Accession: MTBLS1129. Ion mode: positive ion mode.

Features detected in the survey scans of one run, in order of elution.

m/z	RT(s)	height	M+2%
540.237	360	4.8e3	-
546.279	360	4.7e3	-
349.101	360	4.1e3	-
517.239	360	3.0e3	-
659.249	360	1.6e4	6
643.279	360	1.3e4	-
479.186	360	1.0e4	-
497.197	360	8.9e3	-
455.185	360	6.5e3	-
330.126	360	1.4e4	-
530.289	360	3.1e3	-
188.920	361	1.2e4	-
101.951	361	8.3e3	-
194.154	361	8.1e3	-
319.194	361	5.3e3	-
100.112	361	3.6e3	-
177.111	361	3.2e3	-
77.038	361	2.7e3	-
483.245	361	1.2e4	-
457.399	361	9.6e3	-
627.295	361	9.6e3	-
542.558	361	5.1e3	-
544.580	361	4.7e3	-
518.288	361	4.7e3	-
283.657	361	4.1e3	-
508.341	361	3.4e3	-
645.279	361	3.2e3	-
321.624	361	2.0e4	-
539.316	361	1.5e4	-
558.293	361	1.3e4	-
459.353	361	1.2e4	-
628.291	361	9.2e3	-
313.634	361	7.7e3	-
551.310	361	7.2e3	-
588.311	361	5.8e3	-
520.873	361	4.9e3	-
177.954	361	4.3e3	-
582.300	361	3.6e3	-
240.099	361	3.1e3	-
626.269	361	2.8e3	-
271.660	362	2.1e4	-
327.075	362	4.6e3	-
281.645	362	3.9e3	-
436.281	362	5.0e3	-
790.556	363	3.4e3	-
472.340	363	5.5e3	-
217.107	364	2.9e3	-
414.756	364	2.8e3	-
313.233	364	2.7e3	-
160.986	364	4.1e3	-
289.153	364	3.2e3	-
232.927	365	5.6e3	-
126.989	365	3.8e3	-
165.990	365	4.0e3	-
165.046	365	4.2e3	-
282.903	366	3.3e3	-
466.292	366	1.0e4	-
386.327	366	4.5e3	-
218.151	366	3.5e3	-
217.107	366	2.9e3	-
239.966	366	7.1e3	-
282.907	367	3.1e3	-
187.093	367	3.0e3	-
133.063	367	2.8e3	-
273.646	368	1.2e4	-
528.307	368	6.5e3	-
530.320	368	5.3e3	-
365.132	368	2.8e3	-
476.272	369	6.3e3	-
340.320	369	5.2e3	-
492.237	369	4.3e3	-
449.198	369	3.5e3	-
246.623	369	8.9e3	-
449.191	369	3.5e3	-
570.353	369	1.8e4	-
546.355	369	7.5e3	-
304.655	369	5.0e3	-
462.297	370	1.8e4	-
318.627	370	3.1e3	-
184.073	370	1.9e4	-
309.624	370	1.7e4	-
276.650	370	1.1e4	-
597.282	370	1.1e4	-
603.296	370	8.2e3	-
534.294	370	8.1e3	-
336.219	370	7.5e3	-
301.635	370	7.1e3	-
564.313	370	5.0e3	26
459.246	370	4.9e3	-
280.170	370	4.6e3	-
177.957	370	3.5e3	-
276.654	370	1.1e4	-
240.099	370	9.5e3	-
268.656	370	8.4e3	-
515.312	370	8.1e3	-
295.194	370	3.1e3	-
318.119	370	2.7e3	-
229.139	371	3.3e3	-
474.357	372	4.3e3	-
149.081	372	3.0e3	-
370.352	372	4.3e3	-
184.985	372	3.5e3	-
354.283	372	2.8e3	-
282.903	373	3.0e3	-
184.002	373	8.6e3	-
125.086	373	4.0e3	-
231.907	373	3.9e3	-
332.333	373	7.0e3	-
259.631	373	3.8e3	-
217.104	373	3.4e3	-
218.151	373	3.2e3	-
332.328	374	6.8e3	-
301.075	374	3.5e3	-
303.231	374	1.9e4	-
359.188	374	3.8e3	-
125.082	374	3.6e3	-
285.221	374	3.6e3	-
167.546	374	3.2e3	-
271.633	374	2.9e3	-
255.945	375	9.4e3	-
796.539	375	1.0e4	-
478.319	375	6.6e3	-
165.988	375	4.2e3	-
399.768	375	4.2e3	-
217.101	375	3.1e3	-
548.294	375	4.4e3	-
630.303	375	4.0e3	-
334.631	375	3.0e3	-
284.665	375	2.7e3	-
757.466	376	1.2e4	-
316.231	376	1.2e4	-
331.178	376	3.1e3	-
336.309	376	1.8e4	-
151.096	376	9.5e3	-
538.244	376	9.3e3	-
329.208	376	7.7e3	-
375.201	376	6.3e3	-
390.336	376	6.0e3	-
165.104	376	4.4e3	-
401.287	376	4.3e3	-
560.224	376	3.5e3	-
568.336	377	1.7e4	-
255.631	377	1.5e4	-
473.265	377	1.2e4	-
365.135	377	1.1e4	-
380.337	377	6.1e3	-
433.230	377	5.6e3	-
288.600	377	5.0e3	-
555.235	377	4.9e3	-
510.213	377	4.0e3	-
691.463	377	3.8e3	-
467.208	377	3.6e3	-
492.738	377	2.9e3	-
539.255	377	2.9e3	-
622.201	377	2.8e3	-
255.628	377	1.4e4	-
490.223	377	1.0e4	-
454.677	377	6.7e3	-
472.213	377	5.5e3	-
247.633	377	4.8e3	-
945.521	377	4.0e3	-
363.287	377	2.8e3	-
259.147	377	6.0e3	-
505.274	377	5.7e3	-
605.307	377	4.1e3	-
782.558	377	3.7e3	-
463.764	377	3.0e3	-
513.262	378	1.2e4	-
486.300	378	9.8e3	-
282.281	378	6.4e3	-
472.768	378	3.9e3	-
540.313	378	3.5e3	-
576.279	378	2.8e3	-
987.568	378	1.8e4	-
450.358	378	1.8e4	-
647.434	378	7.6e3	-
752.941	378	4.3e3	-
685.391	378	4.2e3	-
993.121	378	3.4e3	-
971.596	378	3.1e3	-
474.746	378	3.1e3	-
463.759	378	3.1e3	-
259.658	378	1.7e4	-
482.737	378	8.7e3	-
148.531	378	4.5e3	-
326.112	378	3.8e3	-
159.947	378	3.8e3	-
564.770	378	3.7e3	-
570.266	378	3.6e3	-
140.543	378	3.6e3	-
343.194	378	3.2e3	-
275.634	378	3.1e3	-
317.610	378	2.8e3	-
524.298	379	2.1e4	-
564.314	379	2.0e4	-
515.545	379	2.0e4	-
366.336	379	1.9e4	-
301.634	379	1.7e4	-
754.987	379	1.6e4	-
289.177	379	1.5e4	-
797.478	379	1.3e4	-
557.800	379	1.3e4	-
177.957	379	1.3e4	-
269.160	379	1.1e4	-
374.188	379	1.1e4	-
258.643	379	1.1e4	-
805.464	379	1.0e4	-
534.788	379	9.0e3	-
351.200	379	8.7e3	-
517.312	379	7.7e3	-
788.982	379	6.8e3	-
342.335	379	6.5e3	-
522.796	379	6.5e3	-
566.302	379	5.4e3	-
543.274	379	5.3e3	-
521.638	379	5.1e3	-
268.318	379	4.8e3	-
997.674	379	4.6e3	-
485.774	379	4.5e3	-
796.971	379	4.2e3	-
291.617	379	4.1e3	-
664.244	379	3.8e3	-
296.055	379	3.4e3	-
783.959	379	3.2e3	-
771.963	379	3.2e3	-
314.029	379	3.0e3	-
926.516	379	2.8e3	-
269.647	379	1.5e4	-
565.782	379	1.0e4	-
534.793	379	9.1e3	-
525.296	379	9.0e3	-
603.409	379	8.7e3	-
602.272	379	8.1e3	-
297.147	379	7.8e3	-
557.289	379	6.1e3	-
566.291	379	5.6e3	-
595.258	379	5.6e3	-
641.365	379	5.4e3	-
270.144	379	3.8e3	-
321.182	379	3.5e3	-
298.145	379	3.4e3	-
304.609	379	3.3e3	-
290.177	379	3.3e3	-
136.930	379	3.1e3	-
502.286	379	9.8e3	-
475.215	379	9.3e3	-
318.617	379	8.5e3	-
586.305	379	7.4e3	-
620.690	379	4.3e3	-
336.224	379	4.3e3	-
302.635	379	4.3e3	-
319.610	379	2.8e3	-
403.765	379	2.8e3	-
277.665	380	8.3e3	-
296.621	380	3.1e3	-
311.618	380	2.8e3	-
318.118	380	8.4e3	-
240.099	380	5.3e3	-
619.263	380	4.4e3	-
665.257	380	4.3e3	-
775.983	380	4.2e3	-
776.494	380	3.8e3	-
327.121	380	3.0e3	-
528.320	380	1.9e4	-
559.383	380	1.3e4	-
576.655	380	9.6e3	-
618.247	380	5.1e3	-
522.589	381	5.8e3	-
570.354	381	5.7e3	-
272.662	381	5.3e3	-
365.134	381	1.3e4	-
606.307	381	8.7e3	-
272.666	381	5.5e3	-
322.631	381	5.1e3	-
604.438	381	4.9e3	-
532.621	381	9.5e3	-
560.411	381	8.1e3	-
553.312	381	7.5e3	-
299.167	381	6.9e3	-
623.306	381	2.8e3	-
437.204	382	1.2e4	-
488.583	382	5.8e3	-
337.105	382	3.8e3	-
167.549	382	3.0e3	-
517.393	382	2.9e3	-
516.381	382	1.0e4	-
509.287	382	6.9e3	-
435.308	382	6.1e3	-
255.144	382	3.5e3	-
400.546	382	1.7e4	-
472.359	382	1.6e4	-
239.966	382	6.5e3	-
236.999	382	3.0e3	-
428.333	383	1.4e4	-
271.154	383	9.4e3	-
465.259	383	6.0e3	-
315.179	383	4.6e3	-
405.471	383	4.6e3	-
337.272	383	4.4e3	-
547.236	383	3.0e3	-
227.127	383	3.0e3	-
167.012	383	9.4e3	-
128.018	383	5.3e3	-
356.279	383	5.2e3	-
217.107	383	3.2e3	-
317.209	383	1.6e4	-
255.945	383	7.7e3	-
184.002	383	7.6e3	-
438.295	383	4.9e3	-
82.014	383	3.7e3	-
231.907	383	3.3e3	-
229.142	383	2.8e3	-
232.927	384	4.1e3	-
408.293	384	3.8e3	-
377.208	384	3.2e3	-
143.996	384	1.1e4	-
303.231	384	7.1e3	-
327.251	384	5.1e3	-
198.939	384	3.8e3	-
272.933	384	5.1e3	-
507.295	384	3.0e3	-
165.046	384	2.9e3	-
371.264	385	5.4e3	-
282.903	385	2.9e3	-
160.986	385	2.8e3	-
286.186	385	4.3e3	-
572.368	385	3.7e3	-
316.230	386	1.9e4	-
286.182	386	4.4e3	-
301.076	386	3.0e3	-
587.160	386	3.4e3	-
581.254	386	5.6e3	-
586.238	386	4.7e3	-
538.229	386	4.3e3	-
287.609	386	3.9e3	-
305.245	386	3.5e3	-
808.581	386	3.4e3	-
564.262	386	3.2e3	-
419.250	386	3.2e3	-
568.335	386	3.1e3	-
648.216	386	2.8e3	-
480.817	386	1.8e4	-
459.245	386	1.7e4	-
498.230	386	1.7e4	-
457.203	386	1.5e4	-
782.566	386	9.6e3	-
278.604	386	9.6e3	-
284.330	386	9.3e3	-
536.227	386	9.2e3	-
301.609	386	9.0e3	-
260.638	386	6.9e3	-
510.267	386	5.3e3	-
725.555	386	4.6e3	-
959.614	386	4.2e3	-
475.415	386	4.2e3	-
516.237	386	3.0e3	-
810.597	386	2.9e3	-
366.172	386	2.8e3	-
229.139	386	2.7e3	-
251.642	387	1.9e4	-
997.556	387	1.5e4	-
308.294	387	1.2e4	-
518.760	387	7.8e3	-
252.643	387	3.6e3	-
539.280	387	1.0e4	-
531.292	387	6.0e3	-
778.929	387	4.1e3	-
265.253	387	2.8e3	-
489.780	387	2.7e3	-
512.317	387	9.1e3	-
644.262	387	5.6e3	-
508.752	387	5.5e3	-
470.289	388	3.4e3	-
372.346	388	3.3e3	-
758.423	388	3.0e3	-
323.636	388	3.0e3	-
289.658	388	1.8e4	-
623.297	388	1.7e4	-
184.073	388	1.1e4	-
544.757	388	1.1e4	-
528.363	388	1.0e4	-
273.667	388	9.5e3	-
955.544	388	9.2e3	-
497.250	388	8.5e3	-
590.329	388	8.4e3	22
801.999	388	7.3e3	-
552.319	388	7.3e3	-
239.636	388	6.2e3	-
271.650	388	6.0e3	-
331.622	388	5.4e3	-
290.640	388	5.2e3	-
240.099	388	4.9e3	-
280.959	388	3.8e3	-
836.501	388	3.3e3	-
368.352	388	3.3e3	-
426.568	388	1.8e4	-
997.583	388	1.4e4	-
491.310	388	1.2e4	-
314.642	388	9.4e3	-
533.844	388	8.1e3	-
